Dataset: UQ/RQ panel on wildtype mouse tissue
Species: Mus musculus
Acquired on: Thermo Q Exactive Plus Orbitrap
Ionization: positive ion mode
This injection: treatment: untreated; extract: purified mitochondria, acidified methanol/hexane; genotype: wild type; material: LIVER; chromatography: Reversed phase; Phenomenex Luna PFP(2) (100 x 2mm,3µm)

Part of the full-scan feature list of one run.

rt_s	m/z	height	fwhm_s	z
309	862.768	3.4e4	36	-
309	801.505	3.3e4	7	-
309	796.498	2.5e4	2	-
309	635.561	2.3e4	4	-
309	755.681	2.3e4	16	-
309	757.671	1.7e4	18	1
309	773.619	1.6e4	7	-
309	766.529	5.4e4	81	-
309	987.674	4.5e4	3	1
309	688.642	4.2e4	5	1
309	765.518	4.0e4	3	-
309	616.466	3.7e4	156	1
309	853.745	3.6e4	5	1
309	679.483	3.1e4	29	-
309	946.717	1.9e4	4	-
309	605.406	1.7e4	13	-
309	777.484	1.7e4	3	-
310	981.280	4.7e4	26	1
310	939.762	3.6e4	5	-
310	880.775	3.3e4	17	1
310	879.761	3.0e4	8	-
310	664.653	2.5e4	8	-
310	890.787	2.2e4	17	-
310	934.678	2.0e4	5	-
310	937.739	4.9e4	23	-
310	888.776	4.0e4	18	1
310	827.725	3.1e4	11	-
310	703.413	2.9e4	12	-
310	942.240	2.1e4	4	-
310	666.643	1.9e4	4	-
310	846.756	1.8e4	18	-
310	934.810	1.7e4	5	-
311	913.739	5.2e4	10	-
311	738.515	4.2e4	21	-
311	672.521	3.4e4	66	-
311	641.587	2.7e4	11	-
311	746.706	2.0e4	4	-
311	699.612	1.9e4	6	-
311	661.488	1.7e4	15	-
311	989.692	1.7e4	4	-
312	642.504	2.7e4	8	-
312	930.732	2.3e4	4	-
313	682.487	3.2e4	43	-
313	932.806	2.5e4	9	-
313	826.680	1.7e4	4	-
313	910.699	3.6e4	6	-
313	871.729	3.4e4	8	-
313	928.747	2.3e4	5	-
313	954.777	2.1e4	8	-
313	874.787	1.7e4	6	-
314	662.648	5.6e4	7	1
314	799.646	4.5e4	7	1
314	806.741	2.4e4	9	-
314	848.784	2.1e4	23	-
314	601.475	1.7e4	20	-
315	912.741	5.9e4	17	-
315	891.700	5.0e4	2	-
315	906.789	4.7e4	11	-
315	971.770	3.8e4	6	-
315	731.511	3.5e4	4	-
315	865.681	2.9e4	11	-
315	927.712	2.7e4	9	-
315	860.750	2.4e4	7	-
315	841.712	2.3e4	6	-
315	946.749	2.2e4	10	-
315	789.623	2.1e4	8	-
315	820.749	1.8e4	9	-
315	813.696	1.8e4	14	-
315	908.784	1.6e4	4	-
315	773.631	4.3e4	8	-
315	768.676	3.8e4	4	-
315	936.732	3.6e4	6	-
315	769.684	3.5e4	15	-
315	732.543	3.3e4	9	-
315	716.553	3.0e4	201	-
315	728.529	2.8e4	4	-
315	975.719	2.7e4	7	-
315	740.543	2.4e4	5	-
315	839.689	2.1e4	7	-
315	908.693	2.1e4	8	-
315	850.768	1.7e4	20	-
316	980.278	4.2e4	30	-
316	729.528	4.0e4	6	-
316	739.539	3.0e4	5	-
316	788.499	2.1e4	6	1
316	702.661	2.1e4	5	-
316	812.699	2.0e4	6	-
316	673.523	1.9e4	51	-
316	787.477	1.7e4	7	-
316	881.752	1.6e4	4	-
317	600.612	3.6e4	9	-
317	713.647	2.8e4	10	-
317	661.495	2.4e4	22	-
317	853.748	2.1e4	9	-
317	940.791	2.1e4	7	-
317	770.545	1.8e4	4	-
317	848.276	1.7e4	3	1
317	678.677	3.0e4	15	1
317	728.520	2.7e4	6	-
317	925.737	2.4e4	7	-
317	807.578	1.9e4	7	-
317	833.582	1.8e4	11	-
317	692.690	1.8e4	4	-
318	655.603	4.8e4	6	-
318	688.521	3.7e4	39	-
318	751.523	2.1e4	10	-
318	950.689	2.1e4	5	-
318	822.739	2.1e4	25	-
318	681.670	1.9e4	12	-
318	734.700	1.9e4	12	-
318	768.683	2.6e4	4	-
318	872.759	2.6e4	12	1
318	733.549	1.8e4	20	-
318	999.754	1.6e4	3	-
319	814.686	2.8e4	10	-
319	915.677	2.6e4	5	-
319	914.788	2.5e4	4	-
319	750.719	2.0e4	7	-
319	720.690	1.9e4	6	1
320	936.718	3.0e4	7	-
320	811.576	2.3e4	16	-
320	832.612	1.6e4	4	-
320	923.750	4.5e4	5	-
320	680.659	3.5e4	14	-
320	807.562	1.9e4	6	-
320	819.612	1.9e4	8	-
320	900.774	1.6e4	9	-
320	649.432	1.6e4	10	-
321	666.696	5.1e4	12	-
321	934.690	1.6e4	4	-
322	866.711	5.1e4	7	-
322	855.757	3.8e4	7	1
322	843.711	3.0e4	8	1
322	676.668	2.2e4	4	-
322	768.544	1.9e4	18	-
322	729.543	1.7e4	4	-
322	764.715	1.7e4	4	-
323	922.743	5.2e4	18	-
323	886.748	4.7e4	14	1
323	865.664	3.7e4	7	-
323	907.664	3.6e4	15	1
323	635.463	3.2e4	64	-
323	730.564	3.1e4	4	-
323	933.676	2.9e4	26	-
323	668.613	2.4e4	7	-
323	860.738	2.2e4	15	-
323	839.658	2.1e4	7	-
323	605.405	2.0e4	10	-
323	827.717	2.0e4	15	-
323	905.771	1.8e4	10	-
323	890.801	4.4e4	12	-
323	904.753	3.0e4	10	-
323	914.799	2.8e4	3	-
323	660.493	2.6e4	172	-
323	840.705	2.3e4	17	-
323	667.701	2.3e4	10	-
323	791.554	1.9e4	5	-
323	881.767	1.8e4	8	-
323	726.597	1.8e4	4	-
323	932.807	1.6e4	5	-
324	771.677	1.7e4	8	-
325	883.679	5.1e4	28	-
325	658.630	3.2e4	3	-
325	916.796	3.1e4	6	-
325	864.785	2.8e4	10	-
325	726.462	2.3e4	14	-
325	878.741	2.2e4	7	-
325	748.704	1.8e4	6	1
325	601.466	1.7e4	4	-
325	930.775	2.3e4	11	-
325	775.570	1.9e4	8	-
325	829.720	1.9e4	8	-
325	643.517	1.7e4	19	-
326	742.540	5.1e4	7	-
326	785.581	4.5e4	58	-
326	935.704	4.3e4	27	-
326	999.745	4.1e4	4	-
326	802.488	3.5e4	6	1
326	611.617	2.9e4	20	-
326	732.560	2.6e4	28	-
326	997.815	2.2e4	4	-
326	874.793	1.8e4	7	-
326	765.524	1.7e4	20	-
326	820.767	1.6e4	9	-
326	730.572	4.0e4	9	-
326	746.554	2.9e4	20	-
326	783.563	2.7e4	26	-
326	773.433	2.7e4	31	-
326	796.528	2.5e4	6	-
326	650.870	2.2e4	6	-
326	689.608	2.1e4	4	-
326	679.106	1.7e4	4	2
326	632.849	1.6e4	7	-
327	753.567	5.6e4	7	1
327	976.741	1.6e4	3	-
328	866.719	4.5e4	6	-
328	810.580	3.8e4	40	-
328	936.730	2.9e4	5	-
328	688.603	2.5e4	7	-
328	828.698	1.8e4	15	-
